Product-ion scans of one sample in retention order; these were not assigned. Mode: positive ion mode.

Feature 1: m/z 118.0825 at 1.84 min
strong (>30%): 118.084
medium (5-30%): 91.052

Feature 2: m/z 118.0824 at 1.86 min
strong (>30%): 118.086
medium (5-30%): 104.016 104.096

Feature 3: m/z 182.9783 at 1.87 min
strong (>30%): 148.975 149.978 159.973 177.983
medium (5-30%): 113.967 124.039 134.941 141.966 142.961 161.044

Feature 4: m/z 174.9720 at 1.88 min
strong (>30%): 128.020 130.042 152.985 156.968 157.974 157.997 163.988

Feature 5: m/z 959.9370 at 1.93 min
strong (>30%): 528.691 617.087 743.708 761.946 845.833 864.909 946.443 957.998
medium (5-30%): 652.891 934.005

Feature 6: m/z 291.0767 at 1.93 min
strong (>30%): 139.040 165.056 207.064
medium (5-30%): 123.042 140.044 147.046 151.039 179.068 254.913 273.078

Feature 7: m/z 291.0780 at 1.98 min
strong (>30%): 123.043 139.037 140.042 165.054
medium (5-30%): 95.085 139.065 161.061 179.067 207.072 289.059

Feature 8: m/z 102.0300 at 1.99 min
strong (>30%): 90.524 99.530
medium (5-30%): 88.816
weak (<5%): 90.551

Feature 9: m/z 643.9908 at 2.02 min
strong (>30%): 247.077 257.041 293.103 364.930 366.051 391.340 476.848 479.650 561.211 563.783

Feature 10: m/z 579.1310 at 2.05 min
strong (>30%): 139.037 233.059 247.059 289.067 291.094 299.055 329.950 338.884 339.962 388.811

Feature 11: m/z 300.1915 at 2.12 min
strong (>30%): 283.178 284.180
medium (5-30%): 133.083 177.110 178.117 195.134 269.112 274.029 278.987 285.214

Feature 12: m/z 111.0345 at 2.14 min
strong (>30%): 79.016 88.025 90.950 100.028 102.030
medium (5-30%): 98.109 99.009

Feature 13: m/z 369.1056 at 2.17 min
strong (>30%): 137.057 233.071 259.060 271.918 332.876 341.232 355.219 357.233 359.252
medium (5-30%): 258.982

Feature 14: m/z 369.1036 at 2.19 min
strong (>30%): 147.064 178.997 185.068 204.136 305.937 306.109 311.100 322.069 341.982

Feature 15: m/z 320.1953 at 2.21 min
strong (>30%): 201.111
medium (5-30%): 159.112 164.079 194.913 202.114 208.059 211.151 262.873 281.059 288.044

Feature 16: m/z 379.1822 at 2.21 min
strong (>30%): 199.133 318.227
medium (5-30%): 200.140 319.230
weak (<5%): 199.186 201.141 319.296 320.232 348.900 363.151

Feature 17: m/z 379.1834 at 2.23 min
strong (>30%): 199.133 200.134 318.224 319.232
medium (5-30%): 224.035 248.932 316.379 318.190 320.226 357.187

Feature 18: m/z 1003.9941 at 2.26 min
strong (>30%): 943.996 944.979
medium (5-30%): 83.023 183.109 243.032 271.065 465.208 878.644 941.686 943.865

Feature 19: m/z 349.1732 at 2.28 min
strong (>30%): 185.081
medium (5-30%): 130.998 151.097 154.060 186.083 212.083 247.141 319.863 347.185 347.249

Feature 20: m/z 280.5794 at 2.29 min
strong (>30%): 117.089 149.016 183.063 185.082 186.885 239.938 241.068 259.057 263.210 268.070

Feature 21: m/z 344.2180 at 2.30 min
strong (>30%): 327.204
medium (5-30%): 177.113 221.139 328.207
weak (<5%): 89.061 153.087 187.105 246.158 283.168 327.278

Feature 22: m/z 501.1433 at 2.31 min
strong (>30%): 249.006 291.856 310.067 342.379 352.077 428.846 436.523 455.151 498.516 499.158

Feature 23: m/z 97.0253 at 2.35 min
strong (>30%): 97.007
medium (5-30%): 97.036

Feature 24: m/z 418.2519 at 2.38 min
strong (>30%): 134.999 312.872 333.349 340.879 378.927 401.237
medium (5-30%): 277.859 364.338 368.119 399.228

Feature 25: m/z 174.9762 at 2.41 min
strong (>30%): 174.978
medium (5-30%): 127.974 150.046 156.096 156.974 157.969
weak (<5%): 115.034

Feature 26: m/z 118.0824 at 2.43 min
strong (>30%): 100.023 102.995

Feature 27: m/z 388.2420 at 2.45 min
strong (>30%): 371.228
medium (5-30%): 133.085 177.114 221.138 283.176 372.230
weak (<5%): 89.060 195.132 207.134 379.917

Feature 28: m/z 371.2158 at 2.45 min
strong (>30%): 133.084 177.114
medium (5-30%): 89.058 131.075 165.067 177.146 195.120 209.038 239.146 327.202

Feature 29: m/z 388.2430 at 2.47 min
strong (>30%): 371.228
medium (5-30%): 89.058 133.082 177.110 347.901 352.871 372.227
weak (<5%): 199.014 327.198 373.102

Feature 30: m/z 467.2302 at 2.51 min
strong (>30%): 94.070 203.986 249.178 310.829 358.093 397.401 415.041 428.858
medium (5-30%): 439.341

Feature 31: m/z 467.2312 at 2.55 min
strong (>30%): 204.987 320.827 334.865 336.863 360.813 408.939 446.814 462.089 464.878 465.235

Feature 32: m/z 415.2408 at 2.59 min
strong (>30%): 133.085 177.113
medium (5-30%): 89.061 183.063 195.120 202.104 216.118 327.211 346.931 371.223

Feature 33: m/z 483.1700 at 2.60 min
strong (>30%): 137.061 282.100 291.089 297.110 309.059 372.767 377.442 421.179 433.071 438.123

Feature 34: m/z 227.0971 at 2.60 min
strong (>30%): 113.021 127.078 137.063 166.963 183.080 204.949 207.994 209.148 209.948 221.050

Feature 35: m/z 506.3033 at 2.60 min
strong (>30%): 489.288
medium (5-30%): 321.147 339.203 380.363 398.083 437.240 438.988 467.003 490.300 498.521

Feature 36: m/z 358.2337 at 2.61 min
strong (>30%): 341.217
medium (5-30%): 103.074 133.083 147.101 177.110 342.221
weak (<5%): 235.153 253.165 341.167 343.229

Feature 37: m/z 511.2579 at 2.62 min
strong (>30%): 155.073 203.035 246.918 316.854 390.885 409.415 452.027 465.233 507.487 507.997

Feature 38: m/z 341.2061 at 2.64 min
strong (>30%): 89.057 103.075 133.084 147.100 177.110
medium (5-30%): 89.087 133.109 297.191 305.091 338.902

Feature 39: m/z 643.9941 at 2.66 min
strong (>30%): 181.050 339.048 343.038 362.014 481.067 553.117 571.928 573.160 577.130 602.025

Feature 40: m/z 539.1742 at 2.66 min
strong (>30%): 193.082 205.087 315.156 396.041 422.856 426.844 428.865 504.018 516.002 527.502

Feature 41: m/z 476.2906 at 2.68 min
strong (>30%): 459.279
medium (5-30%): 89.058 133.088 134.090 177.113 371.225 460.279 474.230
weak (<5%): 239.150 283.179

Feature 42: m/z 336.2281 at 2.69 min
strong (>30%): 131.002 199.132 215.128 217.146 218.147
medium (5-30%): 137.025 290.060 306.897 319.908 327.904

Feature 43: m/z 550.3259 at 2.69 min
strong (>30%): 481.261 508.189 526.506 527.001 533.317
medium (5-30%): 352.842 462.039 462.231 478.383 534.319

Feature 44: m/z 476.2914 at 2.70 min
strong (>30%): 459.275
medium (5-30%): 89.060 133.086 134.091 177.117 221.133 239.154 277.970 460.281 474.225

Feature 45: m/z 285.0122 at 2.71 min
strong (>30%): 156.012
medium (5-30%): 108.047 157.018 158.009 159.076 220.090 235.089 264.026 283.108 283.153

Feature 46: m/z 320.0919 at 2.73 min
strong (>30%): 199.130 318.225
medium (5-30%): 107.050 159.001 177.000 200.134 217.058 223.029 224.072 275.078

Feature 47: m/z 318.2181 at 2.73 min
strong (>30%): 167.064 199.130
medium (5-30%): 150.074 197.082 200.136 205.090 208.044 249.109 269.010 269.083

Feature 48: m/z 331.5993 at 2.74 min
strong (>30%): 123.116 155.031 248.074 249.124 249.148 320.101 320.205 321.104 321.189 329.111

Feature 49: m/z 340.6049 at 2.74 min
strong (>30%): 167.067 177.003 249.105 314.100 320.103 329.099
medium (5-30%): 216.973 288.870 320.220 321.103

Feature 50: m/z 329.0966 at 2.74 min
strong (>30%): 169.121 181.015 182.053 211.076 212.102 215.087 233.098 297.981 307.110 320.107

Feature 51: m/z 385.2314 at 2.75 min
strong (>30%): 89.058 103.074 133.087 147.101 177.109
medium (5-30%): 219.131 221.134 253.213 383.199 383.258

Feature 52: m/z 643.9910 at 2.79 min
strong (>30%): 117.069 159.081 187.107 202.050 425.083 466.834 469.216 519.173 597.117 642.321

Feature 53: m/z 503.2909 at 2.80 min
strong (>30%): 89.057 133.082 135.103 177.112 219.123 221.137 283.173 416.254 459.272
medium (5-30%): 90.060

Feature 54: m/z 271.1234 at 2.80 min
strong (>30%): 128.984 152.058 154.056 161.062 196.086 233.224 233.895 236.948 238.114 252.961

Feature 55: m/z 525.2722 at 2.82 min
strong (>30%): 213.090 335.026 366.165 400.867 447.993 452.511 476.243 507.995 509.799 517.005

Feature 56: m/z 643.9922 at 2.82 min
strong (>30%): 151.078 341.073 356.784 433.148 445.784 454.275 482.556 533.013 608.456 641.339

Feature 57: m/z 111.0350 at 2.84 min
strong (>30%): 79.015 88.020 92.977 97.026 100.031

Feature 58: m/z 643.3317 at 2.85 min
strong (>30%): 256.076 284.913 303.093 310.082 332.239 380.053 427.049 464.424 540.536 545.036

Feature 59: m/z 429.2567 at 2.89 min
strong (>30%): 103.074 133.085 147.102 177.109
medium (5-30%): 117.090 221.137 291.091 309.207 327.198 418.850

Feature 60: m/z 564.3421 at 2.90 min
strong (>30%): 127.111 141.076 249.113 251.089 297.084 304.965 401.021 532.065 543.122 547.326

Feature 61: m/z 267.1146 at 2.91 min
strong (>30%): 249.111
medium (5-30%): 157.063 159.080 187.078 234.086 250.120
weak (<5%): 117.071 170.071 219.106 223.027

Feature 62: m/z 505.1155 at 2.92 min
strong (>30%): 102.061 183.033 209.154 236.862 254.087 295.188 416.279 442.782 443.170 498.504

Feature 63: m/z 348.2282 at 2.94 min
strong (>30%): 229.144
medium (5-30%): 101.057 114.053 181.052 215.130 222.111 230.148 276.835 301.097 328.132

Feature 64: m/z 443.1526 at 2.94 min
strong (>30%): 284.690 299.148 339.226 350.200 351.205 367.201 374.912 387.955 433.116 441.211

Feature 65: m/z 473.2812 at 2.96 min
strong (>30%): 103.074 133.085 147.102 177.111
medium (5-30%): 89.058 131.069 191.128 221.136 283.171 310.182

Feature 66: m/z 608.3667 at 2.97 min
strong (>30%): 89.055 177.109 470.931 483.052 488.817 580.671 591.268 591.355 592.361 593.357

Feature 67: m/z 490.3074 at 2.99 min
strong (>30%): 473.295
medium (5-30%): 103.074 133.085 147.101 177.109 178.117 221.134 265.169 474.298
weak (<5%): 239.141

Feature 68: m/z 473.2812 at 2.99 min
strong (>30%): 103.074 133.085 147.100 177.114
medium (5-30%): 89.058 134.086 147.127 191.124 265.161 296.036

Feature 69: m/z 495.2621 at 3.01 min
strong (>30%): 124.080 131.050 151.040 219.080 241.035 247.132 284.040 290.209 477.011 493.268

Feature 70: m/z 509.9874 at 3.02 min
strong (>30%): 175.987 181.046 300.083 395.487 498.488 500.000 507.497 508.009 508.152
medium (5-30%): 260.853

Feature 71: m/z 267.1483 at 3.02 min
strong (>30%): 167.105 171.126 193.082 210.045 226.029 232.136 237.030 248.174 249.001 249.111

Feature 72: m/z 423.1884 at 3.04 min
strong (>30%): 167.070 387.180 405.189
medium (5-30%): 151.075 163.074 187.074 193.088 251.129 355.149 356.158

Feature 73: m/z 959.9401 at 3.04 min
strong (>30%): 272.973 280.091 380.922 562.480 593.147 629.156 826.006 836.226 888.089 940.977

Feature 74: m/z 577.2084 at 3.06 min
strong (>30%): 205.089 367.978 411.840 469.997 476.910 495.919 517.316 518.928 539.987 575.212

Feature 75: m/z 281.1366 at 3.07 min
strong (>30%): 163.113 181.022 194.908 221.108 222.156 241.034 253.117 254.913 264.912 279.148

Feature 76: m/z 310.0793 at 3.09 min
strong (>30%): 127.044 127.075 129.027 136.989 175.074 195.112 235.108 237.100 261.092 291.106

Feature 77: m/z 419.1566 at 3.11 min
strong (>30%): 330.107 331.115 401.162
medium (5-30%): 89.057 169.141 173.077 205.085 384.173 396.198 402.177

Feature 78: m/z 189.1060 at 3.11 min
strong (>30%): 125.096 171.102
medium (5-30%): 83.048 83.089 97.099 107.085 134.943 153.088 162.007 170.965

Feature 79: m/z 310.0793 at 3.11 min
strong (>30%): 85.067 112.084 157.034 167.068 219.014 219.129 257.192 263.026 263.077 263.100

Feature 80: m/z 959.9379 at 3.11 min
strong (>30%): 187.070 435.191 500.204 563.159 588.278 730.727 739.256 754.912 878.147 958.180

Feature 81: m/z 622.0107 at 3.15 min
strong (>30%): 254.927 349.965 351.952 371.968 540.012
medium (5-30%): 267.935 352.941 455.987 477.989 480.530

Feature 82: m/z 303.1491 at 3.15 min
strong (>30%): 87.046 93.077 167.153 202.110 238.931 249.186 281.914 301.156
medium (5-30%): 206.058 255.023

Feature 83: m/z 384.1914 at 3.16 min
strong (>30%): 91.064 133.088 177.112 243.012 258.045 315.665 335.174 374.210 381.696 382.204

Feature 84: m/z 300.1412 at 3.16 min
strong (>30%): 148.122 160.089 166.078 181.049 216.978 277.108 281.249 281.909 298.135 298.176

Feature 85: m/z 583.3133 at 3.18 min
strong (>30%): 167.088 302.073 320.866 393.814 465.880 473.267 503.176 545.175 572.502 581.567

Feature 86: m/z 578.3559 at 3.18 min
strong (>30%): 169.087 417.056 418.885 429.843 436.172 470.473 522.777 542.149 545.406 562.350

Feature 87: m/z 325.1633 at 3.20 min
strong (>30%): 89.057 90.060 130.086 131.024 151.039 156.075 196.112 235.079 235.189 266.071

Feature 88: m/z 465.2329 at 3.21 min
strong (>30%): 144.075 267.156 273.075 314.853 358.655 363.766 386.899 455.269 462.248 462.740

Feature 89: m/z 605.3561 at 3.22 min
strong (>30%): 89.059 103.076 104.077 133.086 147.102 177.112 191.127 265.160 346.128 561.356

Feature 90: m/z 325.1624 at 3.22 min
strong (>30%): 109.024 177.115 230.045 248.166 283.147 289.047 300.900 308.910 317.100 323.204

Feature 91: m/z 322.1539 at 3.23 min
strong (>30%): 103.076 161.059 193.123 195.107 196.082 240.105 248.932 253.152 261.094 300.150

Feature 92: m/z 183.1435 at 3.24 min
strong (>30%): 156.136 159.969
medium (5-30%): 100.076 132.974 140.048 155.068 156.158 157.140 172.965 177.979

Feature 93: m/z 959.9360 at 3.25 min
strong (>30%): 317.941 347.056 424.048 661.787 684.860 787.222 817.878 905.195 920.179 957.966

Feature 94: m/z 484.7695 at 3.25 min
strong (>30%): 145.004 155.065 177.115 342.102 363.898 476.267 476.780 483.257
medium (5-30%): 227.122 268.166

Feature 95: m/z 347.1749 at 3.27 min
strong (>30%): 134.065 147.095 157.072 181.050 296.126 300.896 336.213 338.893 344.679 345.186

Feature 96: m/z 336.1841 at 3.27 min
strong (>30%): 89.058 103.074 133.084 177.110
medium (5-30%): 134.086 147.101 166.087 191.126 221.137 283.178

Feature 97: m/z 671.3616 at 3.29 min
strong (>30%): 251.137 294.220 364.145 405.201 440.012 498.891 518.182 612.142 644.113 668.436

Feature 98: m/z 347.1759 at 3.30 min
strong (>30%): 160.107 213.110 255.129 267.086 291.063 326.954 330.044 330.148 345.153 347.181

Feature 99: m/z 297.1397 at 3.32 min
strong (>30%): 99.078 151.040 152.037 191.088 211.070 212.077 237.084 267.955 279.134 286.069

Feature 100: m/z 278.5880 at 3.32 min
strong (>30%): 186.060 267.089
medium (5-30%): 135.011 160.052 177.064 195.067 239.035 258.221 268.090 270.961

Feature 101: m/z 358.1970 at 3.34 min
strong (>30%): 103.073 147.102 177.110 191.127 199.126
medium (5-30%): 89.059 107.068 133.084 147.155 156.099

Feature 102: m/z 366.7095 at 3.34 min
strong (>30%): 89.059 147.102 251.125
medium (5-30%): 103.076 178.113 232.124 309.171 358.207 358.713 365.190

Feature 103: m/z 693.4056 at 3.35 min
strong (>30%): 89.058 103.075 177.110 385.246 520.141 528.855 558.044 559.810 596.642 653.692

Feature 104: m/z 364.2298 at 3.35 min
strong (>30%): 174.051 177.111 195.110 205.028 243.065 293.142 344.154 344.183 355.736 358.212

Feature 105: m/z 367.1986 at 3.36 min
strong (>30%): 251.125
medium (5-30%): 103.075 280.934 301.913 307.154 314.138 317.964 342.190 349.196 365.192

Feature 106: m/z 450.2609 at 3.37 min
strong (>30%): 109.070 131.068 133.087 177.110 260.862 350.866 402.894 414.432 432.261 450.255

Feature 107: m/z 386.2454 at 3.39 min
strong (>30%): 89.059 103.075 133.088 166.091 233.074 366.194 377.748
medium (5-30%): 221.137 254.143 350.057

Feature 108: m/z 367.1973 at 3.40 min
strong (>30%): 103.073 124.081 177.113 233.116 251.125 277.172 309.171 349.198 349.236 365.203

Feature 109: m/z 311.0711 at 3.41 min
strong (>30%): 156.010 156.075
medium (5-30%): 108.043 154.059 157.075 218.023 219.021 229.074 236.034 245.109

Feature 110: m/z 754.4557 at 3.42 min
strong (>30%): 133.089 256.999 311.076 398.084 618.724 620.353 645.107 700.443 733.694 751.364

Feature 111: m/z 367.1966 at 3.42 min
strong (>30%): 123.029 137.096 169.198 194.003 233.112 251.128 309.174 313.175 347.890 349.243

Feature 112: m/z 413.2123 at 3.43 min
strong (>30%): 89.058 103.075 147.103 410.719 411.208
medium (5-30%): 261.147 305.167 402.238 402.745 411.244

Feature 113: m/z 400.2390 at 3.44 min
strong (>30%): 89.060 103.075 133.086 147.100
medium (5-30%): 87.041 148.102 177.110 221.136 243.150 341.216

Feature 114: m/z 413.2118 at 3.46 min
strong (>30%): 89.060 133.087 173.081 305.922 307.105 311.971 356.920 387.872 402.737 410.715

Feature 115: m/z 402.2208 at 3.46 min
strong (>30%): 89.058 90.062 103.076 131.071 147.102 166.118 177.112 178.117 235.147 354.914

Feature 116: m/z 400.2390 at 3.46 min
strong (>30%): 89.057 103.073 133.085 147.097 175.099 177.112 202.109 349.191 367.087 373.846

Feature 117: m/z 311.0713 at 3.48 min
strong (>30%): 135.103 149.053 156.010 184.103 224.005 227.058 291.192 294.218 309.162 309.202

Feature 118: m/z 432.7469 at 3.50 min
strong (>30%): 103.072 133.084 147.099 177.113 195.111 210.116 217.163 305.154 424.241 424.746

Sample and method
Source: Homo sapiens
MS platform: maXis
Study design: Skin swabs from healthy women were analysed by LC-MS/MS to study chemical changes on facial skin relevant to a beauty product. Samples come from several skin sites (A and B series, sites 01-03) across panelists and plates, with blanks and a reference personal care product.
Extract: ethanol-water 1:1
Clinical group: healthy
Method: C18 reverse phase, ESI positive, maXis
Material: facial skin swab
Title: Shiseido skin samples
